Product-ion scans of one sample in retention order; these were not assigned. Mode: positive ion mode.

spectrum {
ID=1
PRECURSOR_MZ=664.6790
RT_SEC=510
#peak_mz, int
647.6783, 66
647.6378, 52
647.5772, 121
647.5497, 69
647.5092, 25
647.4752, 35
646.6698, 999
646.5955, 63
646.5509, 32
629.5952, 27
629.5305, 412
628.6713, 56
628.6440, 25
628.6176, 61
616.6456, 53
608.3904, 395
607.4081, 57
606.5986, 20
552.3364, 144
552.3163, 109
551.3245, 79
550.4993, 19
549.4822, 685
496.2687, 223
495.2657, 102
440.2048, 62
368.3947, 45
298.3485, 23
298.3271, 48
280.3212, 270
279.3101, 21
279.2319, 25
278.2832, 43
268.3203, 19
264.2644, 33
59.0625, 94
}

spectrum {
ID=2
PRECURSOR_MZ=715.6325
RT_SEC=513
#peak_mz, int
715.6255, 999
698.5070, 34
698.4660, 125
697.6748, 11
697.6586, 45
680.6115, 56
671.6053, 22
646.5878, 33
633.5313, 65
614.6248, 128
614.5952, 53
609.2576, 32
600.5035, 299
574.5129, 52
445.1986, 95
379.2981, 34
370.3589, 46
306.2535, 15
305.2589, 68
287.2379, 29
203.1858, 25
184.0689, 55
155.0122, 11
88.1110, 20
59.0621, 140
}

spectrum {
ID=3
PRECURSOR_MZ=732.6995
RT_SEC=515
#peak_mz, int
732.6964, 999
715.7162, 47
715.5406, 20
715.5123, 33
672.6098, 26
656.6387, 58
647.6062, 29
645.6085, 35
633.6360, 66
631.6238, 60
630.6209, 47
617.5538, 12
591.5220, 24
547.3489, 47
184.0727, 394
101.1082, 47
59.0631, 88
}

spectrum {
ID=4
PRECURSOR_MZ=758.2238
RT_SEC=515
#peak_mz, int
758.2225, 999
741.2103, 8
503.1089, 117
475.0018, 5
429.0881, 82
415.0380, 50
355.0705, 50
341.0172, 75
326.9674, 14
295.1051, 9
281.0512, 155
266.9955, 8
221.0845, 32
207.0311, 12
184.0726, 8
147.0642, 17
}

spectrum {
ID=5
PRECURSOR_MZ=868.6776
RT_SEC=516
#peak_mz, int
868.6790, 999
809.6046, 94
808.5065, 9
685.6261, 28
685.5908, 15
683.5970, 205
663.6345, 10
184.0717, 7
146.9788, 7
}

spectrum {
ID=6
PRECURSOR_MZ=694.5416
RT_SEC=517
#peak_mz, int
694.5370, 226
676.6754, 19
618.6210, 30
579.5341, 999
407.2608, 25
264.2673, 10
59.0632, 62
}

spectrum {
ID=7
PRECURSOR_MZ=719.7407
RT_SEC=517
#peak_mz, int
719.7361, 999
702.6126, 15
702.5896, 11
702.4761, 19
702.1133, 11
684.6384, 11
684.5987, 40
651.6310, 21
641.6089, 32
632.6364, 96
621.5016, 7
621.4739, 24
618.6199, 64
618.5214, 7
614.6557, 7
614.6119, 10
605.5566, 7
604.5396, 305
600.5949, 10
579.5286, 24
578.5180, 146
577.5275, 19
577.4924, 7
446.3788, 9
441.3313, 12
441.2927, 18
420.3581, 19
340.2968, 25
301.1312, 17
282.2847, 22
268.2924, 9
266.2816, 14
184.0766, 20
88.1123, 175
}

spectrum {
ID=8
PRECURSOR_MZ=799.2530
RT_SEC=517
#peak_mz, int
799.2481, 999
781.6532, 13
756.4879, 50
746.7003, 13
739.5678, 47
739.4882, 19
739.4340, 62
686.4344, 18
684.5891, 27
614.5455, 6
521.5904, 10
409.3200, 23
392.3193, 14
392.2838, 184
391.2797, 164
265.2713, 11
261.1416, 15
189.0378, 6
184.0726, 87
167.0352, 33
150.0253, 14
149.0232, 52
113.1307, 13
59.0628, 72
}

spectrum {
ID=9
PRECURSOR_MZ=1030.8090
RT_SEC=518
#peak_mz, int
1030.7948, 999
1013.7911, 87
995.7739, 61
935.5494, 19
651.5339, 141
640.6009, 15
623.5082, 40
605.5467, 22
603.5375, 88
578.5308, 17
577.5196, 979
575.5020, 25
339.2908, 114
282.2779, 10
}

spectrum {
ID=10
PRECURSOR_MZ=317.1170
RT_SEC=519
#peak_mz, int
317.1156, 999
299.0231, 14
258.2533, 51
257.1956, 13
256.9698, 136
256.9581, 57
233.1578, 12
157.0674, 40
102.1290, 24
88.1092, 33
}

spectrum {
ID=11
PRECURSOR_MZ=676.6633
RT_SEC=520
#peak_mz, int
676.6628, 999
659.6677, 22
659.6284, 15
659.6032, 121
659.5735, 44
658.6888, 14
658.6517, 63
658.6251, 52
641.6353, 16
641.5861, 138
617.1823, 119
616.2056, 9
616.1774, 20
579.5196, 15
578.5317, 22
578.5056, 10
578.4854, 9
561.5062, 18
419.3547, 27
419.3396, 50
418.3398, 84
417.3583, 18
417.3250, 20
398.2998, 35
393.3223, 26
393.2381, 7
391.3197, 34
365.3034, 17
339.2846, 37
337.2779, 26
313.2686, 11
310.3021, 11
286.1761, 10
280.2657, 8
240.2699, 8
59.0617, 45
}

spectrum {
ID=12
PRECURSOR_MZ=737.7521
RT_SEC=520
#peak_mz, int
737.7461, 999
735.3707, 32
720.6937, 32
720.5579, 59
720.5222, 87
719.6521, 32
702.6883, 55
702.5800, 208
702.5488, 76
684.5851, 127
677.5203, 123
669.6470, 38
655.5597, 30
650.6368, 60
636.6573, 71
636.6241, 30
626.5582, 29
623.5208, 33
618.6190, 279
600.6214, 65
579.5381, 254
552.4981, 95
551.5039, 55
434.2762, 43
433.2649, 25
432.2863, 136
431.2918, 43
418.3391, 24
264.2617, 68
250.2502, 33
184.0775, 30
180.0021, 32
178.9982, 28
102.1285, 363
101.1089, 49
88.1131, 41
}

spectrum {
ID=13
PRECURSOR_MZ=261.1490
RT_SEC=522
#peak_mz, int
243.1323, 141
242.9606, 140
226.1832, 102
226.1742, 34
226.1492, 34
201.0633, 144
200.9726, 64
160.0389, 214
160.0242, 86
159.9947, 143
159.9679, 57
159.0324, 284
158.9943, 199
140.0114, 27
139.9994, 120
99.9777, 203
98.9755, 999
54.9859, 17
}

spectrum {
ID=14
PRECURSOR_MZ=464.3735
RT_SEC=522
#peak_mz, int
464.3776, 999
447.3753, 42
447.0997, 47
446.3047, 57
434.8061, 37
431.0839, 28
405.2223, 36
405.0674, 9
391.2859, 18
343.0250, 25
343.0081, 17
327.0412, 32
310.3110, 35
310.2990, 16
302.1288, 23
301.1458, 39
292.3025, 129
185.0009, 6
171.1407, 47
165.0470, 11
165.0363, 17
149.0246, 22
102.1304, 47
88.1103, 27
84.0869, 20
74.0976, 593
73.0505, 15
}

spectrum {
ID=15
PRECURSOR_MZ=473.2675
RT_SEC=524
#peak_mz, int
473.2640, 999
413.2927, 28
413.2665, 566
301.1335, 85
252.1665, 9
195.1024, 46
157.0874, 27
149.0183, 7
88.1114, 70
83.0573, 10
59.0617, 134
}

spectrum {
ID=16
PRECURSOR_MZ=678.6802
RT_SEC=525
#peak_mz, int
678.6879, 999
661.6895, 16
661.6093, 792
661.5316, 17
661.5057, 18
661.4498, 151
661.4039, 15
660.6673, 502
643.6192, 103
643.5936, 217
642.6643, 30
628.5882, 17
580.5347, 204
563.5662, 28
563.5450, 21
563.5219, 39
563.5012, 103
511.2558, 17
505.4556, 16
421.3423, 16
420.3515, 20
419.3484, 124
418.3405, 167
417.3320, 27
392.3291, 37
345.2989, 20
344.3203, 22
344.2982, 36
343.2923, 24
325.2825, 15
310.3138, 18
292.2996, 79
291.2365, 24
264.2669, 70
133.0867, 33
59.0627, 80
}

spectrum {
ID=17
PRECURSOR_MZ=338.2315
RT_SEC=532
#peak_mz, int
321.3291, 82
321.3143, 68
303.3043, 114
296.2075, 22
296.1808, 45
279.1567, 87
264.1909, 42
256.2711, 31
255.1411, 111
254.1804, 68
251.2315, 41
240.2359, 20
212.1991, 29
205.0868, 28
198.1831, 69
179.1098, 35
171.1173, 26
163.1504, 33
156.1335, 41
149.1345, 24
149.0265, 112
149.0177, 40
145.0554, 31
137.1313, 15
135.1193, 49
121.1073, 14
107.0863, 20
95.0863, 19
88.1118, 43
81.0713, 44
72.0437, 17
71.0921, 44
60.0831, 197
60.0654, 153
59.0626, 999
55.0545, 19
}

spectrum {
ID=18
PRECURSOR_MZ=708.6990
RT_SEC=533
#peak_mz, int
708.6971, 999
706.4365, 13
650.6442, 25
632.6343, 107
614.6196, 8
409.3357, 8
264.2690, 23
59.0631, 251
}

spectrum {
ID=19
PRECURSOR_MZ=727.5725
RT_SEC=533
#peak_mz, int
727.5656, 999
710.6125, 31
710.5089, 26
709.6760, 9
709.5514, 33
699.5827, 22
692.6340, 9
686.4427, 35
672.6455, 13
645.4874, 21
607.4831, 16
491.3691, 11
449.3737, 18
449.3528, 14
433.3425, 14
390.2968, 10
373.2356, 10
367.2297, 13
363.2807, 38
337.1059, 12
301.1482, 9
263.1320, 5
259.2418, 8
257.2254, 8
201.1597, 7
197.0792, 103
191.1755, 7
161.1277, 6
154.0551, 12
135.1091, 8
119.0241, 7
59.0607, 5
}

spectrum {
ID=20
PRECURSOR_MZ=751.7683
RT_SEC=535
#peak_mz, int
751.7628, 999
749.1382, 18
734.6846, 21
734.6047, 27
734.5167, 12
733.6793, 12
733.6284, 13
733.5588, 24
716.5877, 12
715.4321, 15
711.3768, 220
710.4188, 16
710.3906, 101
652.6316, 14
650.6768, 11
650.6395, 74
636.5300, 17
634.6849, 14
634.6512, 34
632.6318, 224
610.5433, 22
432.3596, 29
389.3109, 12
388.2918, 23
387.2929, 16
364.2670, 17
361.2733, 43
269.2260, 14
264.2674, 31
118.1224, 15
102.1278, 436
101.1102, 15
89.1115, 17
88.1133, 127
59.0629, 12
}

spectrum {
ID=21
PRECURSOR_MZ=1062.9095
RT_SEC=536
#peak_mz, int
1002.7910, 13
673.6462, 18
672.6265, 999
670.4827, 15
583.4904, 16
413.2654, 117
}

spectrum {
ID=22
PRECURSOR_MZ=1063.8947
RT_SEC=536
#peak_mz, int
1063.9097, 999
1006.6906, 15
1005.8131, 15
1003.7557, 23
976.7690, 15
725.5378, 10
725.5026, 39
673.6270, 966
672.6260, 620
459.2542, 40
414.2761, 65
414.2569, 21
413.2625, 137
}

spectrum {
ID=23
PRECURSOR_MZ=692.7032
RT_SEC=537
#peak_mz, int
692.7034, 999
690.4963, 7
675.6309, 7
675.5093, 15
675.4905, 14
675.4772, 7
674.6660, 12
674.6388, 7
657.6188, 7
634.6776, 5
634.6528, 12
632.6125, 10
595.2507, 5
578.5269, 8
577.5192, 453
575.7004, 5
551.4894, 10
419.2537, 6
414.2672, 300
413.2658, 166
302.1462, 52
301.1412, 87
59.0632, 98
}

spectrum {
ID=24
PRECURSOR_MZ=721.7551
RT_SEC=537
#peak_mz, int
721.7557, 999
719.2883, 20
704.6742, 14
704.6262, 47
686.7269, 6
686.6619, 6
686.6172, 139
634.6516, 147
616.6434, 21
616.6147, 7
606.5466, 39
580.5474, 14
580.5304, 19
451.2252, 16
450.4110, 7
448.3828, 13
423.3922, 8
422.3775, 12
422.3633, 20
421.3624, 31
397.2740, 102
347.3217, 9
347.2888, 10
340.2902, 17
339.2883, 25
268.2948, 7
184.0713, 11
88.1125, 269
59.0624, 19
}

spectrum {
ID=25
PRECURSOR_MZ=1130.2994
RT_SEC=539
#peak_mz, int
1130.2983, 999
1043.8121, 6
519.1368, 21
503.1060, 14
445.1216, 92
429.0893, 68
371.1019, 139
355.0705, 93
341.0214, 32
297.0837, 7
281.0506, 25
266.9994, 12
184.0729, 7
}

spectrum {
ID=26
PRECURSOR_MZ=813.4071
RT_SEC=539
#peak_mz, int
813.4049, 999
796.7087, 6
795.7569, 6
795.6857, 21
712.3665, 8
711.3804, 286
710.4211, 6
710.3819, 9
709.3784, 25
655.3342, 6
633.6304, 13
628.5413, 149
627.5350, 13
606.5471, 10
524.4677, 20
522.4637, 8
521.4644, 11
341.3009, 7
208.0007, 17
184.0728, 98
59.0642, 10
}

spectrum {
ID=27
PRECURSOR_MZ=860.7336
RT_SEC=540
#peak_mz, int
860.7245, 999
843.7117, 460
825.7092, 16
801.4566, 9
800.4301, 16
782.5656, 18
765.5235, 9
719.6964, 6
719.6631, 11
713.4518, 8
675.6325, 13
675.6110, 6
675.5370, 15
675.5214, 14
673.6173, 8
653.5363, 8
617.5178, 16
615.5102, 8
615.4881, 25
591.4984, 6
589.4799, 385
587.4990, 6
587.4671, 94
575.5039, 144
563.4921, 11
563.4653, 31
561.4548, 207
549.4953, 22
547.4753, 65
351.2414, 6
339.2802, 6
311.2671, 8
279.2288, 12
277.2191, 20
207.9959, 13
184.0718, 15
}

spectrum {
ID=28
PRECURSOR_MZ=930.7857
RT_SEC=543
#peak_mz, int
930.7821, 999
927.8236, 7
913.7966, 8
913.7533, 47
895.7668, 14
895.7219, 22
895.6406, 8
865.5827, 9
849.5804, 6
833.5361, 11
819.5394, 5
819.4955, 6
813.6790, 5
657.5160, 5
633.5023, 6
631.4921, 387
629.4772, 7
613.4745, 5
603.5360, 127
577.5136, 8
293.2110, 34
275.1985, 6
88.1125, 6
59.0624, 7
}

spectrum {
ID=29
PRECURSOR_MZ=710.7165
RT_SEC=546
#peak_mz, int
693.6728, 116
693.6230, 64
693.6052, 66
693.5729, 50
693.4803, 63
675.6807, 84
675.6250, 223
675.5518, 69
661.6570, 97
661.6037, 133
657.6570, 116
652.6644, 79
647.6436, 75
643.6166, 129
633.6138, 67
629.6337, 74
623.6538, 450
622.6576, 244
605.6508, 55
604.6371, 60
595.5304, 96
552.5165, 176
549.4827, 102
521.4716, 190
521.4509, 295
493.4270, 292
465.3943, 205
439.3757, 211
437.3640, 50
411.3495, 395
387.3690, 58
369.3545, 54
265.2676, 51
89.1171, 131
88.1128, 999
59.0630, 407
}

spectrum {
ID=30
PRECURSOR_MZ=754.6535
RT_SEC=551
#peak_mz, int
754.6523, 999
737.6842, 32
737.6345, 56
737.5664, 12
737.5339, 14
736.6973, 14
736.6254, 16
736.5519, 20
719.6719, 18
719.6360, 16
719.5920, 81
705.6270, 18
701.6895, 18
696.6761, 19
695.4457, 14
687.6372, 15
673.6596, 23
672.6378, 19
664.4320, 15
639.5811, 12
639.5330, 17
613.5502, 38
613.4969, 29
571.4707, 32
509.4319, 15
453.3499, 14
394.2950, 15
392.2940, 22
365.1368, 14
363.2894, 34
362.2754, 31
361.2780, 12
177.1616, 14
177.0941, 15
137.0576, 27
88.1110, 23
}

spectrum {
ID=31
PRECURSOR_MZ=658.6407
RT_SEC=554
#peak_mz, int
658.6471, 193
640.6291, 999
360.3520, 166
}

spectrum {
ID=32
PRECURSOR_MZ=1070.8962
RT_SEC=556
#peak_mz, int
1070.8859, 999
681.6321, 10
680.6208, 690
680.4808, 9
679.6135, 14
663.4495, 25
414.2723, 14
413.2654, 613
301.1403, 7
184.0748, 10
}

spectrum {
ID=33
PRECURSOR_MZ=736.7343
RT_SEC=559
#peak_mz, int
736.7296, 999
734.2722, 10
719.7070, 44
719.6433, 12
719.5873, 109
719.4938, 15
718.6387, 8
718.5936, 24
701.6975, 41
701.5770, 540
687.6605, 29
685.5628, 10
683.5624, 86
678.6722, 24
669.6652, 18
660.6728, 19
637.6575, 29
636.6656, 17
551.5012, 89
549.4849, 30
519.4405, 13
508.4953, 8
465.4065, 12
463.3790, 20
449.2894, 24
447.2819, 17
439.3862, 10
437.3629, 16
433.2650, 20
431.2840, 218
194.9938, 19
184.0734, 24
179.0014, 109
101.1073, 19
88.1130, 10
59.0625, 59
}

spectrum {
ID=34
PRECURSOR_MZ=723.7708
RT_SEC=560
#peak_mz, int
723.7697, 999
707.4792, 8
706.7234, 14
706.6444, 22
706.4984, 31
706.4837, 14
705.6788, 14
688.6904, 15
688.6318, 147
687.7010, 13
674.6357, 16
670.6846, 8
664.4635, 21
663.4528, 160
636.7029, 8
636.6683, 106
625.5201, 39
608.5912, 8
608.5645, 11
608.5343, 15
608.3954, 10
607.3885, 34
579.5475, 9
450.4072, 14
426.4110, 9
424.3837, 10
423.3962, 10
364.2582, 12
361.2719, 23
340.2827, 9
339.2844, 17
338.2762, 8
314.2784, 8
268.2993, 11
88.1129, 299
59.0624, 8
}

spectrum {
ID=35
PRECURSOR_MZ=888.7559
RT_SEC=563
#peak_mz, int
888.7643, 999
871.7363, 490
853.7312, 65
828.5143, 5
805.5222, 7
617.5139, 130
615.4987, 145
603.5367, 49
601.5202, 19
599.4941, 8
597.4902, 19
591.4955, 39
589.4815, 334
577.5213, 67
575.5076, 89
573.4877, 28
571.4785, 6
551.5021, 61
339.2898, 10
285.2236, 6
277.2168, 30
}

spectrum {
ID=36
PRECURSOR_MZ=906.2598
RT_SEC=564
#peak_mz, int
906.2621, 999
889.2353, 11
871.7791, 5
651.1428, 6
633.5047, 6
577.1265, 6
503.1082, 15
429.0900, 175
415.0391, 10
400.9867, 6
355.0695, 119
341.0179, 44
295.1057, 12
281.0507, 36
266.9994, 8
221.0849, 29
207.0316, 10
147.0658, 6
}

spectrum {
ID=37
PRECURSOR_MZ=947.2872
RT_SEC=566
#peak_mz, int
947.2902, 999
930.7526, 6
929.8055, 12
912.8083, 12
887.5892, 7
887.5010, 9
880.4852, 6
865.5010, 5
862.6093, 12
862.5789, 5
822.5156, 12
818.6029, 14
817.6390, 19
817.6078, 15
817.5724, 5
801.6652, 5
801.6332, 6
691.5447, 14
647.5168, 10
153.1367, 7
153.1060, 7
88.1130, 6
59.0638, 36
}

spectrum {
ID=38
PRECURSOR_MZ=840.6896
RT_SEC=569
#peak_mz, int
840.6824, 999
823.7424, 18
805.7197, 11
795.6307, 5
793.5526, 14
775.5432, 17
763.5076, 31
655.5638, 243
654.5624, 6
567.5575, 23
567.4870, 10
566.4856, 10
551.5037, 136
549.4875, 48
313.2723, 9
197.0806, 11
}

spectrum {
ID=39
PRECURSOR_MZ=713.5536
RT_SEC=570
#peak_mz, int
713.5500, 999
711.3583, 14
681.6456, 19
681.5191, 17
678.6677, 19
615.5473, 11
598.4996, 14
585.4333, 14
580.5549, 12
580.5226, 17
575.4243, 10
552.5145, 48
552.4811, 10
524.4841, 45
524.4692, 25
496.4722, 15
496.4444, 111
495.4351, 18
468.4270, 24
468.4112, 30
467.4109, 43
461.4138, 25
440.3772, 132
439.3820, 55
412.3486, 35
411.3390, 21
337.2814, 11
299.2835, 10
263.1287, 19
237.1135, 11
211.0964, 13
203.1867, 12
197.0804, 200
191.1658, 12
177.1620, 23
175.1519, 12
}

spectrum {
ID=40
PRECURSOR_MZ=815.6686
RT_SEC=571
#peak_mz, int
815.6747, 999
813.0484, 8
798.6353, 147
797.6953, 6
797.6139, 6
780.6370, 35
766.6042, 6
648.4752, 11
630.5935, 6
630.5578, 43
629.5378, 7
602.5637, 6
570.4487, 9
548.4784, 18
544.4515, 15
494.4357, 7
395.3591, 10
264.1290, 8
252.1264, 6
224.1067, 7
217.2068, 6
212.1159, 7
204.1848, 8
203.1853, 7
200.0843, 8
199.0854, 33
198.0841, 59
197.0801, 120
184.0725, 69
177.1588, 7
163.1451, 6
150.1357, 7
149.1302, 7
123.1151, 7
121.1007, 6
95.0852, 8
}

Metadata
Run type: pooled QC
Method: QTOF positive mode
Title: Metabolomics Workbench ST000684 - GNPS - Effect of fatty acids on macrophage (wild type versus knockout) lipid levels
